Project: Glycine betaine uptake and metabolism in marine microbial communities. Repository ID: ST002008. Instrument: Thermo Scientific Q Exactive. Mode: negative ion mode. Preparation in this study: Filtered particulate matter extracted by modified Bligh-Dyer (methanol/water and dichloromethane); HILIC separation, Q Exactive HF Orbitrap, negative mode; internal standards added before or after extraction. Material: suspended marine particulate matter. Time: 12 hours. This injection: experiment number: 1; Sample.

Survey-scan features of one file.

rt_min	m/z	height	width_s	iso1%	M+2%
6.93	254.882	1.1e5	9	-	-
6.93	368.647	1.0e5	5	-	-
6.95	102.055	1.5e5	23	-	-
6.97	128.034	9.8e5	33	-	-
6.97	158.844	2.2e5	41	-	-
6.97	260.741	1.6e5	32	-	-
6.97	100.003	1.3e5	5	-	-
6.98	160.842	4.2e5	39	-	-
6.98	392.819	3.4e5	25	-	-
6.98	167.851	2.3e5	45	-	-
6.98	218.896	1.9e5	59	-	-
6.98	252.884	1.0e5	8	-	-
7.00	92.024	8.6e5	5	-	-
7.00	120.055	6.7e5	6	-	-
7.00	105.045	5.8e5	5	-	-
7.00	130.040	5.0e5	7	-	-
7.00	134.035	4.8e5	11	-	-
7.00	150.066	4.3e5	12	-	-
7.00	163.061	4.1e5	5	-	-
7.00	148.051	4.0e5	10	-	-
7.00	111.055	3.6e5	6	-	-
7.00	114.018	2.0e5	18	-	-
7.03	60.967	1.0e6	8	-	-
7.05	169.849	3.0e5	47	-	-
7.05	181.841	2.6e5	49	-	-
7.05	60.974	1.5e5	16	-	-
7.05	394.817	1.3e5	13	-	-
7.06	80.909	2.8e5	9	-	-
7.06	78.912	2.6e5	9	-	-
7.06	221.895	2.4e5	43	-	-
7.08	65.013	3.1e5	6	-	-
7.08	171.067	2.1e5	5	-	-
7.08	227.847	2.0e5	37	-	-
7.08	138.066	2.0e5	11	-	-
7.08	311.169	1.6e5	16	-	-
7.08	366.648	1.1e5	7	-	-
7.09	87.007	1.1e5	8	-	-
7.11	78.923	2.3e5	12	-	-
7.11	60.979	2.3e5	5	-	-
7.12	179.843	3.1e5	27	-	-
7.12	115.039	1.1e5	7	-	-
7.12	223.893	1.1e5	8	-	-
7.14	184.822	5.6e5	61	-	-
7.14	266.734	2.3e5	26	-	-
7.14	214.080	2.2e5	36	-	-
7.14	139.016	1.7e5	17	-	-
7.15	262.738	4.7e5	30	-	-
7.17	87.019	1.7e5	15	-	-
7.19	264.736	4.3e5	28	-	-
7.22	61.001	6.3e5	9	-	-
7.22	60.957	3.3e5	7	-	-
7.22	307.678	2.9e5	68	-	-
7.22	368.648	2.0e5	10	-	-
7.22	176.849	1.7e5	22	-	-
7.23	210.059	1.5e5	4	-	-
7.23	100.039	1.1e5	12	-	-
7.25	107.043	1.1e5	6	-	-
7.28	164.034	2.3e5	15	-	-
7.30	92.049	1.6e5	15	-	-
7.30	89.023	1.3e5	6	-	-
7.30	220.766	1.1e5	7	-	-
7.31	60.974	1.6e5	15	-	-
7.31	61.009	1.6e5	10	-	-
7.33	137.939	2.3e5	15	-	-
7.33	366.647	1.3e5	7	-	-
7.34	227.850	2.2e5	61	-	-
7.34	99.019	1.5e5	11	-	-
7.36	88.003	1.4e5	19	-	-
7.36	61.991	1.4e5	16	-	-
7.39	286.731	1.2e5	10	-	-
7.40	157.011	1.1e5	6	-	-
7.42	61.017	5.8e5	17	-	-
7.44	180.826	5.1e5	67	-	-
7.44	61.005	2.2e5	6	-	-
7.44	356.876	1.6e5	32	-	-
7.44	115.039	9.1e4	16	-	-
7.45	176.849	1.3e5	10	-	-
7.48	301.889	1.8e5	6	-	-
7.50	82.040	9.0e5	4	-	-
7.50	145.051	8.7e5	4	-	-
7.50	92.024	7.0e5	4	-	-
7.50	65.013	6.9e5	3	-	-
7.50	68.013	4.9e5	3	-	-
7.50	82.029	4.6e5	4	-	-
7.50	150.066	4.0e5	5	-	-
7.50	136.051	3.9e5	8	-	-
7.50	111.055	3.1e5	14	-	-
7.50	95.024	2.8e5	9	-	-
7.50	81.045	2.7e5	26	-	-
7.50	97.040	2.5e5	5	-	-
7.50	99.019	2.3e5	18	-	-
7.50	74.023	2.1e5	8	-	-
7.50	121.040	1.6e5	8	-	-
7.51	114.018	2.3e5	20	-	-
7.51	358.873	1.7e5	29	-	-
7.51	102.055	1.1e5	8	-	-
7.53	89.023	1.7e5	12	-	-
7.53	179.843	1.6e5	7	-	-
7.56	120.056	5.5e5	12	-	-
7.56	118.040	5.1e5	7	-	-
7.56	130.040	5.0e5	7	-	-
7.56	157.051	3.7e5	11	-	-
7.56	159.067	3.7e5	11	-	-
7.56	224.762	2.5e5	32	-	-
7.57	300.685	3.9e5	49	-	-
7.57	216.898	9.7e4	9	-	-
7.59	61.004	2.3e5	34	-	-
7.59	187.062	1.1e5	7	-	-
7.60	308.676	5.1e5	52	-	-
7.60	80.010	1.6e5	33	-	-
7.60	310.675	1.3e5	19	-	-
7.62	220.766	1.6e5	22	-	-
7.62	214.077	1.1e5	11	-	-
7.64	61.036	3.3e5	29	-	-
7.65	60.966	9.3e5	7	-	-
7.65	116.927	4.8e5	48	-	-
7.65	239.140	1.3e5	8	-	-
7.65	103.039	1.1e5	10	-	-
7.68	65.997	2.1e5	15	-	-
7.68	110.035	1.9e5	21	-	-
7.68	87.019	1.5e5	5	-	-
7.70	91.029	8.3e5	26	-	-
7.70	120.056	7.7e5	5	-	-
7.70	131.035	6.2e5	14	-	-
7.70	121.051	6.2e5	4	-	-
7.70	105.045	6.1e5	4	-	-
7.70	130.040	6.0e5	5	-	-
7.70	118.040	5.7e5	5	-	-
7.70	171.067	5.6e5	4	-	-
7.70	157.051	4.9e5	4	-	-
7.70	147.066	4.7e5	12	-	-
7.70	133.051	4.6e5	14	-	-
7.70	134.035	4.5e5	5	-	-
7.70	148.051	4.1e5	12	-	-
7.70	186.078	3.3e5	23	-	-
7.70	173.082	2.7e5	14	-	-
7.70	177.077	1.9e5	11	-	-
7.70	165.077	1.5e5	6	-	-
7.70	133.040	1.4e5	10	-	-
7.70	254.882	1.4e5	32	-	-
7.71	60.978	2.4e5	27	-	-
7.71	92.049	1.5e5	5	-	-
7.71	193.050	1.4e5	41	-	-
7.71	157.011	1.3e5	12	-	-
7.71	149.046	1.1e5	7	-	-
7.73	61.005	2.4e5	17	-	-
7.73	100.039	1.8e5	6	-	-
7.73	74.023	1.4e5	12	-	-
7.73	129.091	1.3e5	43	-	-
7.73	141.000	1.0e5	21	-	-
7.74	60.974	1.5e5	27	-	-
7.74	102.055	1.3e5	41	-	-
7.74	89.023	1.2e5	10	-	-
7.76	61.027	3.0e5	9	-	-
7.76	210.059	2.4e5	38	-	-
7.77	60.869	8.6e5	31	-	-
7.77	163.062	5.4e5	10	-	-
7.77	121.051	5.3e5	4	-	-
7.77	74.993	2.4e5	43	-	-
7.77	175.062	2.2e5	24	-	-
7.77	162.066	1.8e5	22	-	-
7.77	228.088	1.3e5	7	-	-
7.79	80.964	1.0e6	31	-	-
7.79	283.130	5.8e5	20	-	-
7.79	260.730	4.3e5	14	-	-
7.79	227.846	2.1e5	41	-	-
7.79	90.970	1.9e5	69	-	-
7.80	61.027	2.8e5	12	-	-
7.80	61.009	1.4e5	28	-	-
7.80	264.726	1.3e5	12	-	-
7.82	138.066	2.1e5	18	-	-
7.82	176.816	1.5e5	15	-	-
7.82	255.735	1.3e5	13	-	-
7.82	256.735	1.3e5	8	-	-
7.83	60.869	7.3e5	6	-	-
7.83	258.733	3.8e5	14	-	-
7.83	348.869	1.8e5	24	-	-
7.83	96.008	8.1e4	4	-	-
7.85	259.731	4.1e5	10	-	-
7.85	257.733	3.8e5	10	-	-
7.85	262.728	2.6e5	12	-	-
7.85	261.729	2.5e5	6	-	-
7.85	239.140	1.3e5	16	-	-
7.87	60.979	1.7e5	18	-	-
7.87	201.113	1.0e5	23	-	-
7.87	180.812	9.8e4	12	-	-
7.88	215.781	2.8e5	13	-	-
7.90	61.017	7.3e5	16	-	-
7.90	60.957	3.1e5	40	-	-
7.90	346.872	3.0e5	11	-	-
7.91	211.786	2.1e5	10	-	-
7.92	213.783	4.3e5	12	-	-
7.92	212.785	2.8e5	13	-	-
7.92	123.901	2.5e5	31	-	-
7.92	74.023	1.6e5	28	-	-
7.92	125.899	1.3e5	14	-	-
7.92	151.062	1.2e5	24	-	-
7.94	184.085	4.1e5	16	-	-
7.94	131.083	1.8e5	21	-	-
7.96	218.778	2.6e5	16	-	-
